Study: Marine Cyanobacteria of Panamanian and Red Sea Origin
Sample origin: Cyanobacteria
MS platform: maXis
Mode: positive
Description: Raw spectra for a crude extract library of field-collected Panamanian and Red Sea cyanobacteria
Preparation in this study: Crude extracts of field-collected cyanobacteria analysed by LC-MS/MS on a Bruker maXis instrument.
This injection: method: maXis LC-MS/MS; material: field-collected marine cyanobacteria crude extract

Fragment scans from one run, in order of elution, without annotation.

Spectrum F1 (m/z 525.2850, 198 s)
++++, over 50%: 525.287
+, up to 5%: 524.955

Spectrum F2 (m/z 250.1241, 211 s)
++++, over 50%: 250.127
++, 5 to 20%: 73.964,97.009,99.026,161.076,166.067
+, up to 5%: 83.966,97.099,107.086,109.108,116.051,117.070,119.072,134.098,140.055,151.065,169.071,181.091

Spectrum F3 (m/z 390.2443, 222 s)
++++, over 50%: 205.131
+++, 20 to 50%: 206.134
++, 5 to 20%: 178.121,179.126,207.141,376.229
+, up to 5%: 292.142

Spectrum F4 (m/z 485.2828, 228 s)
++++, over 50%: 337.253,412.287,430.296,466.311,467.317,483.252
+++, 20 to 50%: 267.124,338.245,391.140,413.259,413.287,468.321,470.282

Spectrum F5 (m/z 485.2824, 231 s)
++++, over 50%: 412.284,430.298,448.306,466.319,485.289
+++, 20 to 50%: 145.104,181.176,216.968,285.191,305.132,319.215,319.242,337.252,397.185,413.283,438.768,467.319,470.285

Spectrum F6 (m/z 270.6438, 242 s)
++++, over 50%: 262.143
+++, 20 to 50%: 131.993,204.116,212.135,228.075,240.130,244.128,252.777,253.139,268.163
++, 5 to 20%: 222.138,225.234,262.103

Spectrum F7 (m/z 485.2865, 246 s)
++++, over 50%: 412.284,430.292,448.309
+++, 20 to 50%: 213.163,319.239,337.249,413.277,466.315,470.288,485.288
++, 5 to 20%: 209.136,227.144,227.180,241.193,338.255,431.299,470.334,476.794

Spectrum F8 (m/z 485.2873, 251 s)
++++, over 50%: 337.254,412.285,430.294,448.307,466.318,485.290
+++, 20 to 50%: 227.141,319.242,338.257,413.278,431.299,470.286
++, 5 to 20%: 199.147,209.131,320.245,449.309,467.317,476.286

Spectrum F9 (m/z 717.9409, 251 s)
++++, over 50%: 412.283,504.263
+++, 20 to 50%: 337.251,430.295,466.317,467.317,505.268,717.941
++, 5 to 20%: 413.293,448.302,449.310,485.288,485.797,488.299,489.310,506.265,522.274,523.270

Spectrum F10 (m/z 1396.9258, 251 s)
++++, over 50%: 430.295,466.317,931.624
+++, 20 to 50%: 412.284,431.299,448.305,467.318,932.629,933.631
++, 5 to 20%: 413.287,432.296,449.309,1396.934
+, up to 5%: 934.633

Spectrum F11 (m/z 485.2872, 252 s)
++++, over 50%: 337.252,412.283,430.294,448.304,466.313,485.290
+++, 20 to 50%: 209.130,227.142,413.278,467.321,470.285
++, 5 to 20%: 121.102,225.158,319.243,338.249,431.296,476.285,476.790

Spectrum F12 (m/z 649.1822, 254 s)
++++, over 50%: 649.186
++, 5 to 20%: 134.096,288.033,298.180,299.180,390.236,473.146,501.165,517.148,518.145,532.171,545.168,556.434,559.253,573.328,587.184,604.174,631.352

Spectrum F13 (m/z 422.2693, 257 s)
++++, over 50%: 372.236,390.246
+++, 20 to 50%: 373.239,391.248,404.261
++, 5 to 20%: 97.009,105.070,111.080,117.067,121.101,140.050,145.101,292.137,374.234,392.241,405.262,406.265,422.270

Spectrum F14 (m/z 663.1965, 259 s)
++++, over 50%: 663.201
+++, 20 to 50%: 298.175,517.149
++, 5 to 20%: 134.097,135.098,164.107,165.112,187.070,299.184,454.277,458.128,518.152,519.156,561.130,579.688,645.189,645.364,661.179

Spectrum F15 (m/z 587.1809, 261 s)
++++, over 50%: 587.184
+++, 20 to 50%: 499.129
++, 5 to 20%: 220.049,440.006,468.664,485.110,486.103,486.162,487.168,500.133,515.161,525.108,585.283

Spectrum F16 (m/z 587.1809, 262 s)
++++, over 50%: 587.184
+++, 20 to 50%: 499.134
++, 5 to 20%: 286.135,433.903,485.113,486.164,488.161,500.126,513.157,514.150,585.254
+, up to 5%: 159.085,319.149,487.167,515.163

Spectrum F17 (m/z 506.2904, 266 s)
++++, over 50%: 506.291
+++, 20 to 50%: 360.234
++, 5 to 20%: 107.083,145.097,166.070,274.161,318.194,342.226,343.228,361.240
+, up to 5%: 113.041,129.061,139.060,152.055,167.075,173.126,174.130,181.090

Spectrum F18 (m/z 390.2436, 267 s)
++++, over 50%: 372.236
+++, 20 to 50%: 373.240,390.247
++, 5 to 20%: 97.010,116.060,117.070,131.086,137.045,139.047,140.051,145.100,152.051,161.130,171.115,288.176,358.227,374.241,388.225

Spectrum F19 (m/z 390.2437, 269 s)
++++, over 50%: 372.235
+++, 20 to 50%: 373.238,390.246
++, 5 to 20%: 93.067,105.069,117.066,125.042,129.071,130.078,132.086,134.096,140.053,166.068,206.109,225.170,358.214,374.243,388.226

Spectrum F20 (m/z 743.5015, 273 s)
++++, over 50%: 268.189,381.275
+++, 20 to 50%: 240.199,269.195,565.398,703.190
++, 5 to 20%: 127.111,250.182,270.193,380.053,380.212,382.278,395.204,437.205,480.332,622.844,693.208,726.480

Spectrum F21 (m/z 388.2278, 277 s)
++++, over 50%: 372.234
+++, 20 to 50%: 388.231
++, 5 to 20%: 107.076,111.082,133.098,138.034,140.050,143.085,149.023,169.103,321.176,333.170,340.217,358.218,367.191,373.236,374.239,386.450

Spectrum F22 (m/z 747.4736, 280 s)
++++, over 50%: 747.477
+++, 20 to 50%: 744.426
++, 5 to 20%: 268.189,269.194,381.274,382.278,383.288,565.391,745.427
+, up to 5%: 270.200,287.166,303.204,381.229,437.193,457.313,498.435,566.397,586.228

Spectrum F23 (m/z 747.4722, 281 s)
++++, over 50%: 747.478
+++, 20 to 50%: 268.191
++, 5 to 20%: 269.193,380.213,381.275,382.273,383.284,391.221,456.310,498.299,565.396,726.495,744.428,745.442
+, up to 5%: 136.059,155.106,457.317,700.336

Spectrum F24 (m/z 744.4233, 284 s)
++++, over 50%: 268.191,381.276,744.429
+++, 20 to 50%: 240.197,269.193,382.274,383.277,565.392
++, 5 to 20%: 171.070,179.112,279.809,382.753,385.223,395.194,407.260,426.150,498.317,742.422

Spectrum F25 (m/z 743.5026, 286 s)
++++, over 50%: 268.190,381.274
+++, 20 to 50%: 269.194,382.276,565.391,726.476
++, 5 to 20%: 110.103,179.111,185.070,240.193,270.199,423.260,480.333,566.395,567.396,600.168,628.072
+, up to 5%: 127.111

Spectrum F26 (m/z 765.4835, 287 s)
++++, over 50%: 765.488
+, up to 5%: 167.083,208.136,290.163,391.232,391.726,437.198,466.192,474.332,475.326,482.665,498.305,499.306,502.316,520.329,559.238,590.159,762.484

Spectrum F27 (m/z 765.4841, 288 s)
++++, over 50%: 765.488
+, up to 5%: 203.775,286.151,290.165,321.207,375.261,385.220,391.232,391.734,395.205,437.192,474.331,475.335,498.305,502.325,559.389,763.030,763.470

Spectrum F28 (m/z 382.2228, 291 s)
++++, over 50%: 380.701,382.224
++, 5 to 20%: 121.063,158.091,164.109,207.099,214.998,216.119,246.157,250.180,251.183,287.834,294.195,303.166,325.701,341.090,375.272,379.689

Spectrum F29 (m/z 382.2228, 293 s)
++++, over 50%: 382.224
+++, 20 to 50%: 380.702
++, 5 to 20%: 121.067,127.113,134.096,168.104,197.166,266.162,315.196,322.197,325.701,330.149,333.130,350.666,361.705,376.676,379.687,380.202

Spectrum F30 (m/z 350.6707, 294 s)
++++, over 50%: 350.673
+++, 20 to 50%: 121.065
++, 5 to 20%: 134.098,206.084,224.096,328.152
+, up to 5%: 68.018,122.068,137.124,145.053,242.114,262.185,265.128,273.735,277.065,282.123,320.137,348.253

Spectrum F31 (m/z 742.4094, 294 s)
++++, over 50%: 742.414
++, 5 to 20%: 268.189,380.709,381.277,382.280,382.725,387.207,397.182,498.299,565.393,566.397,700.340
+, up to 5%: 208.116,358.235,421.250,701.353,719.313,740.382

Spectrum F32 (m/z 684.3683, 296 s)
++++, over 50%: 684.373
+, up to 5%: 134.097,149.130,316.164,317.159,320.162,338.208,340.232,350.674,351.176,351.686,363.206,387.200,397.184,398.189,409.208,420.230,681.373

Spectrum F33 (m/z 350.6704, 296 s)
++++, over 50%: 350.672
+++, 20 to 50%: 121.064
++, 5 to 20%: 120.999,123.080,164.109,239.825,242.106,250.096,329.156
+, up to 5%: 134.095,175.040,186.062,211.096,238.128,253.825,310.141,315.154,328.153

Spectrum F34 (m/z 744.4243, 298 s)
++++, over 50%: 744.429
+++, 20 to 50%: 268.189,498.306
++, 5 to 20%: 250.179,286.155,318.370,334.674,380.227,380.705,381.273,382.225,382.725,383.218,395.205,438.196,456.311,484.322,742.419

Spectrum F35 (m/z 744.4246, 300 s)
++++, over 50%: 744.429
++, 5 to 20%: 268.190,286.150,380.216,380.712,381.216,382.221,382.726,384.279,391.215,397.174,423.262,437.193,456.317,527.261
+, up to 5%: 250.185,381.292,498.307

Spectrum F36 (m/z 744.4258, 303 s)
++++, over 50%: 744.430
++, 5 to 20%: 382.224
+, up to 5%: 268.189,316.164,352.226,380.218,380.703,381.209,381.273,382.725,397.182,423.260,437.188,438.195,451.262,469.266,741.413,741.915

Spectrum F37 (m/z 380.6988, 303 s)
++++, over 50%: 380.703
++, 5 to 20%: 121.066,134.098,164.103,370.219,372.202
+, up to 5%: 73.062,100.111,201.093,205.123,207.107,249.141,266.138,283.136,306.665,308.680,331.212,337.183

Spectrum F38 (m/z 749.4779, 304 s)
++++, over 50%: 747.478
+++, 20 to 50%: 745.433,746.433
++, 5 to 20%: 437.194,456.317,749.482
+, up to 5%: 381.211

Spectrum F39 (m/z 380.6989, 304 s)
++++, over 50%: 380.702
++, 5 to 20%: 121.064,160.074
+, up to 5%: 134.095,161.061,179.067,202.095,232.060,246.081,252.104,270.130,285.171,292.163,302.153,312.151,340.888,353.192,362.136

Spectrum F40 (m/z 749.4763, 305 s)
++++, over 50%: 747.479
+++, 20 to 50%: 745.430
++, 5 to 20%: 437.198,746.434,749.483
+, up to 5%: 395.202

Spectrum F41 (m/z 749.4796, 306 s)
++++, over 50%: 747.475
++, 5 to 20%: 437.190,498.306,745.435,746.430,749.486
+, up to 5%: 456.318

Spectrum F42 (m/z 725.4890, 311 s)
++++, over 50%: 250.180
+++, 20 to 50%: 363.264,547.386
++, 5 to 20%: 179.118,222.183,223.189,251.183,264.168,364.265,382.238,548.385,708.473
+, up to 5%: 279.144,397.186,462.325,547.456

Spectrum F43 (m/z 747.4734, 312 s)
++++, over 50%: 747.478
++, 5 to 20%: 498.319
+, up to 5%: 286.149,290.172,382.223,382.735,395.211,420.217,456.318,465.273,496.278,499.310,502.323,541.390,588.385,744.424,744.487,745.457

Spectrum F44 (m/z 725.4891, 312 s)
++++, over 50%: 250.180,363.266
+++, 20 to 50%: 251.184,547.385,548.386
++, 5 to 20%: 179.116,222.184,264.173,364.267,549.381,708.466
+, up to 5%: 119.075,365.268,372.691

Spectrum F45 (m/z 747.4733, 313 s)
++++, over 50%: 747.477
+, up to 5%: 272.165,286.153,370.158,382.228,382.724,385.222,392.108,414.270,456.320,457.314,498.308,511.301,599.745,619.949,744.477,745.445

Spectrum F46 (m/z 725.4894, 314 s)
++++, over 50%: 250.179,363.263,547.388
+++, 20 to 50%: 222.186,364.269,708.462
++, 5 to 20%: 179.114,251.183,252.185,264.167,358.240,359.242,364.330,387.198,462.330,548.391,559.849,709.453

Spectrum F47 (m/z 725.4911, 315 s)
++++, over 50%: 250.181,363.263
+++, 20 to 50%: 251.185,364.270,547.386
++, 5 to 20%: 222.188,264.168,265.175,349.196,365.274,462.328,545.354,548.392,549.391,708.466
+, up to 5%: 222.030,298.210,711.503

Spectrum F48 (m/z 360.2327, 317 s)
++++, over 50%: 360.237
+++, 20 to 50%: 134.096
++, 5 to 20%: 105.067,119.086,131.078,140.054,141.091,152.055,213.162,250.180,298.211,299.215,328.206
+, up to 5%: 133.100

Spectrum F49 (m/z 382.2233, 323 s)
++++, over 50%: 382.226
++, 5 to 20%: 134.101,164.102,242.115,246.155,260.141,279.176,280.155,282.173,283.146,301.178,315.186,315.675,323.100,329.199,339.695,363.192,380.676

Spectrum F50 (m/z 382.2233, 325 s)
++++, over 50%: 382.225
++, 5 to 20%: 244.112,296.105,316.701,380.677
+, up to 5%: 58.955,203.125,203.162,213.164,246.161,265.045,285.151,313.203,325.700,326.189,337.199,340.203,367.240

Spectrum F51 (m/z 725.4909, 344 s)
++++, over 50%: 250.180,363.264
+++, 20 to 50%: 547.385
++, 5 to 20%: 222.185,251.182,264.169,364.267,548.387,708.469

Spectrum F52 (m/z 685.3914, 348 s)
++++, over 50%: 134.097,338.210,685.395
+++, 20 to 50%: 149.133,339.213,340.225,341.233,494.296
++, 5 to 20%: 107.085,121.102,159.115,177.126,246.115,295.116,310.222,311.218,495.306,496.304

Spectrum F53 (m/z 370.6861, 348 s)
++++, over 50%: 370.690
+++, 20 to 50%: 121.065,134.097,152.054,246.110,342.229
++, 5 to 20%: 97.012,105.069,119.084,122.067,131.089,140.062,141.065,171.143,290.187,321.118,327.102,352.329

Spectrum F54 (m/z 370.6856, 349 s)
++++, over 50%: 370.688
+++, 20 to 50%: 121.065
++, 5 to 20%: 131.091,134.098,152.054,166.066,171.109,185.134,218.091,223.116,227.126,237.101,255.154,266.145,276.962,307.151,342.221,368.198

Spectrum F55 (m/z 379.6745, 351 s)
++++, over 50%: 134.092,253.141,315.199,319.168,337.176,379.673
+++, 20 to 50%: 161.992,205.041,224.096,244.113,279.180,298.179,314.691,320.194,325.694,339.186,345.694,359.195

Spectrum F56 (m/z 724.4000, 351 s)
++++, over 50%: 250.180
+++, 20 to 50%: 222.185,251.183,363.264,547.385,724.405
++, 5 to 20%: 179.118,264.170,364.265,387.201,548.389,708.467
+, up to 5%: 223.191,252.190

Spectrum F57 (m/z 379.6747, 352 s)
++++, over 50%: 204.127,233.109,246.154,247.105,299.090,315.693,331.196,331.683,346.181,377.259
+++, 20 to 50%: 292.145,309.075

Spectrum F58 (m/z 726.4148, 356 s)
++++, over 50%: 250.179,363.263,726.420
+++, 20 to 50%: 364.265,547.386
++, 5 to 20%: 222.183,246.136,251.182,264.173,265.161,382.223,387.203,397.185,548.390,708.471,710.467,724.384
+, up to 5%: 316.163

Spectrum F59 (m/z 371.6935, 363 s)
++++, over 50%: 105.069,340.209,342.223,371.694
+++, 20 to 50%: 111.030,117.069,119.084,133.101,139.045,140.048,152.053,157.101,166.065,178.077,181.089,192.084,288.174,343.233

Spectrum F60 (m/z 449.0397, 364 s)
++++, over 50%: 188.052
+++, 20 to 50%: 134.096,219.094
++, 5 to 20%: 118.069,130.062,143.024,148.017,161.052,189.055,190.047,203.065,220.100,221.092,339.216,383.158,441.685,447.045,449.046
